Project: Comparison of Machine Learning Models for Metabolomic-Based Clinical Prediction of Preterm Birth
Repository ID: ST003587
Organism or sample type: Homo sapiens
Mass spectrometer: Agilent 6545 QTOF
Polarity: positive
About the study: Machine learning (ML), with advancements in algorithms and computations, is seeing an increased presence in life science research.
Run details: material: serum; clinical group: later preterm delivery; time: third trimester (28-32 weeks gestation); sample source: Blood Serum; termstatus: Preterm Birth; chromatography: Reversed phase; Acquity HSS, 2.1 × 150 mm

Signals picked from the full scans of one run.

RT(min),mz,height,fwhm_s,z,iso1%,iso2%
4.63,389.204,5.8e2,4,-,-,-
4.63,239.070,3.4e3,4,-,-,-
4.63,174.092,3.0e3,3,2,19,-
4.63,104.044,2.1e3,4,-,-,-
4.63,211.143,1.7e3,3,-,-,-
4.63,245.087,9.9e2,4,-,-,-
4.63,118.051,8.5e2,4,-,-,-
4.64,265.104,1.6e3,8,1,17,-
4.64,393.191,5.3e2,2,-,-,-
4.64,451.250,1.4e3,4,1,27,-
4.64,673.381,7.5e2,15,-,-,-
4.64,114.091,6.2e2,3,-,-,-
4.65,234.122,9.9e2,4,-,-,-
4.65,469.277,8.4e2,7,1,32,-
4.65,137.096,9.1e2,6,-,-,-
4.65,241.141,7.0e2,4,-,-,-
4.65,349.209,5.8e2,4,-,-,-
4.66,930.547,1.9e3,12,-,-,-
4.66,139.075,1.4e3,5,-,-,-
4.66,192.102,1.9e3,3,-,-,-
4.66,385.243,7.6e2,3,-,-,-
4.66,641.892,6.7e2,12,2,93,-
4.66,212.098,5.8e2,4,-,-,-
4.66,842.476,5.7e2,14,-,-,-
4.67,459.211,2.5e3,3,1,21,-
4.67,307.099,1.1e3,3,-,-,-
4.67,263.125,5.9e2,4,-,-,-
4.67,199.028,5.6e2,3,-,-,-
4.68,183.063,2.7e3,3,-,-,-
4.68,205.044,1.0e3,3,-,-,-
4.68,120.531,7.9e2,3,-,-,-
4.68,609.308,7.5e2,3,-,-,-
4.68,400.219,5.4e2,4,-,-,-
4.68,719.409,1.8e3,18,-,-,-
4.68,233.114,1.6e3,3,-,-,-
4.69,663.874,1.1e3,14,1,49,-
4.69,225.110,3.3e3,7,1,12,-
4.69,286.237,1.6e3,3,1,22,-
4.69,622.355,7.0e2,23,1,59,-
4.69,372.258,5.5e2,6,-,-,-
4.70,261.157,1.4e3,3,-,-,-
4.70,719.910,1.2e3,9,2,71,-
4.70,699.440,9.9e2,9,1,44,-
4.70,671.875,6.9e2,8,2,69,-
4.70,229.107,3.2e3,3,1,14,-
4.70,217.143,1.5e3,3,-,-,-
4.70,163.550,1.4e3,4,-,-,-
4.70,775.444,1.3e3,12,2,58,-
4.70,250.144,8.6e2,3,-,-,-
4.70,189.050,6.8e2,3,-,-,-
4.70,531.801,6.2e2,8,2,68,-
4.71,471.736,1.8e3,3,2,55,-
4.71,169.086,1.8e3,4,-,-,-
4.71,283.151,1.5e3,6,-,-,-
4.71,289.102,1.0e3,3,-,-,-
4.71,672.879,9.7e2,14,-,-,-
4.71,350.225,9.5e2,13,2,49,-
4.71,750.425,6.8e2,16,2,64,-
4.71,112.533,6.0e2,4,-,-,-
4.71,143.035,5.8e2,3,-,-,-
4.71,386.204,3.2e3,3,1,19,-
4.71,143.117,1.5e3,3,-,-,-
4.71,728.413,1.3e3,10,2,80,-
4.71,223.110,1.3e3,3,-,-,-
4.71,726.415,6.4e2,14,-,-,-
4.72,103.054,1.7e3,3,-,-,-
4.72,211.131,1.5e3,5,-,-,-
4.72,238.180,1.4e3,4,-,-,-
4.72,301.162,6.0e2,10,-,-,-
4.72,734.422,5.4e2,21,-,-,-
4.72,774.943,1.3e3,11,-,-,-
4.72,784.448,1.2e3,10,2,50,-
4.72,587.336,8.7e2,11,2,64,-
4.72,806.460,6.6e2,13,-,-,-
4.72,670.882,5.4e2,14,-,-,-
4.74,727.410,9.1e2,10,2,65,-
4.74,265.120,8.9e2,2,-,-,-
4.74,783.444,7.1e2,10,-,-,-
4.74,789.463,8.9e2,16,-,-,-
4.74,805.960,6.0e2,10,1,58,-
4.74,733.423,5.9e2,25,-,-,-
4.75,461.218,4.1e3,3,2,38,-
4.75,677.398,2.4e3,12,1,39,-
4.75,320.464,1.9e3,3,3,58,-
4.75,279.096,1.2e3,3,-,-,-
4.75,943.410,8.7e2,3,1,40,-
4.75,216.099,7.3e2,3,-,-,-
4.75,480.192,1.6e3,3,2,53,-
4.75,783.947,1.3e3,10,-,-,-
4.75,726.917,6.0e2,8,-,-,-
4.76,168.138,1.9e3,3,-,-,-
4.76,830.477,1.5e3,14,1,61,-
4.76,790.954,6.0e2,12,1,46,-
4.76,840.484,5.9e2,11,-,-,-
4.76,736.441,1.8e3,15,-,-,-
4.76,283.114,1.5e3,6,-,-,-
4.76,592.345,1.1e3,6,1,40,-
4.76,451.217,1.0e3,3,-,-,-
4.76,323.094,9.5e2,3,-,-,-
4.76,414.235,9.3e2,20,-,-,-
4.76,838.479,8.0e2,14,-,-,-
4.76,782.944,7.6e2,12,-,-,-
4.76,289.159,6.9e2,13,-,-,-
4.76,861.995,5.4e2,11,-,-,-
4.77,253.140,3.1e3,7,-,-,-
4.77,525.739,2.0e3,3,2,54,-
4.77,135.081,1.2e3,4,-,-,-
4.77,363.478,1.1e3,3,3,60,-
4.77,329.156,1.0e3,4,-,-,-
4.77,218.115,9.8e2,4,-,-,-
4.77,231.099,8.8e2,8,-,-,-
4.77,544.712,8.5e2,3,2,54,-
4.77,917.527,6.0e2,16,-,-,-
4.77,382.486,2.1e3,3,3,59,-
4.77,573.224,1.6e3,4,2,53,-
4.77,839.481,1.3e3,12,-,-,-
4.77,536.730,6.0e2,3,2,62,-
4.78,126.593,1.3e3,3,-,-,-
4.78,495.276,7.7e2,4,-,-,-
4.78,698.904,6.6e2,12,-,-,-
4.78,894.513,6.3e2,15,2,175,-
4.78,338.161,5.6e2,2,-,-,-
4.78,280.190,5.3e2,3,-,-,-
4.79,554.250,4.0e3,3,2,50,-
4.79,209.115,3.3e3,4,1,12,-
4.79,121.088,2.0e3,2,-,-,-
4.79,391.193,1.8e3,6,1,16,-
4.79,830.978,1.2e3,10,1,34,-
4.79,565.239,6.7e2,4,2,64,-
4.79,642.870,6.7e2,11,1,49,-
4.79,405.759,1.0e3,11,-,-,-
4.79,792.401,7.8e2,4,-,-,-
4.79,234.148,6.9e2,3,-,-,-
4.79,427.741,5.7e2,12,-,-,-
4.80,791.998,1.3e3,5,-,-,-
4.80,839.983,1.1e3,10,-,-,-
4.80,792.200,9.9e2,5,-,-,-
4.80,666.270,9.7e2,4,2,64,-
4.80,684.853,7.4e2,4,2,127,-
4.80,189.050,6.0e2,4,-,-,-
4.80,896.018,6.0e2,10,-,-,-
4.80,685.103,1.2e3,3,2,48,-
4.80,451.681,9.9e2,4,2,50,-
4.80,655.278,8.9e2,4,2,78,-
4.80,894.014,7.8e2,15,-,-,-
4.80,449.837,6.8e2,2,3,64,-
4.80,791.456,5.4e2,17,3,198,-
4.81,161.058,2.5e3,3,-,-,-
4.81,211.143,1.4e3,3,-,-,-
4.81,459.244,7.5e2,3,2,48,-
4.81,781.949,6.4e2,11,-,-,-
4.81,864.407,4.2e3,3,1,34,8
4.81,197.078,1.8e3,4,-,-,-
4.81,122.058,1.2e3,4,-,-,-
4.81,432.708,1.2e3,3,2,60,-
4.81,301.457,6.3e2,3,-,-,-
4.81,429.268,5.4e2,4,-,-,-
4.82,179.068,2.5e3,18,-,-,-
4.82,165.089,1.9e3,4,-,-,-
4.82,886.512,1.2e3,12,2,61,-
4.82,895.516,1.1e3,12,1,33,-
4.82,941.544,1.1e3,14,-,-,-
4.82,676.669,8.8e2,4,3,118,-
4.82,698.405,7.8e2,14,-,-,-
4.82,838.978,6.9e2,11,-,-,-
4.82,219.100,6.8e2,5,-,-,-
4.82,249.109,3.1e3,5,-,-,-
4.82,181.084,2.7e3,7,-,-,-
4.82,272.185,2.1e3,3,1,18,-
4.82,580.345,1.0e3,8,1,35,30
4.82,260.139,8.4e2,3,-,-,-
4.83,318.165,1.7e3,4,2,29,-
4.83,958.573,1.1e3,17,-,-,-
4.83,655.535,7.3e2,6,-,-,-
4.83,819.417,6.8e2,5,-,-,-
4.83,655.336,5.4e2,5,-,-,-
4.84,613.339,2.1e3,3,1,27,-
4.84,950.549,1.2e3,11,2,75,-
4.84,233.114,6.6e2,7,-,-,-
4.84,643.370,5.7e2,14,-,-,-
4.84,583.350,5.5e2,16,-,-,-
4.84,123.081,1.8e3,5,-,-,-
4.84,788.466,1.7e3,15,-,-,-
4.84,483.275,1.2e3,12,-,-,-
4.84,886.011,1.1e3,11,-,-,-
4.84,151.075,8.8e2,3,-,-,-
4.84,224.126,8.1e2,4,-,-,-
4.84,455.261,6.6e2,3,-,-,-
4.84,203.066,5.7e2,7,-,-,-
4.85,538.809,1.3e3,15,-,-,-
4.85,655.735,9.6e2,7,-,-,-
4.85,95.086,8.0e2,6,-,-,-
4.85,180.045,5.8e2,3,-,-,-
4.85,472.284,8.1e2,12,-,-,-
4.85,951.552,6.5e2,12,-,-,-
4.85,172.133,5.9e2,13,-,-,-
4.86,247.055,1.3e3,5,-,-,-
4.86,201.112,1.1e3,5,-,-,-
4.86,273.130,1.1e3,4,-,-,-
4.86,942.045,9.1e2,11,2,97,-
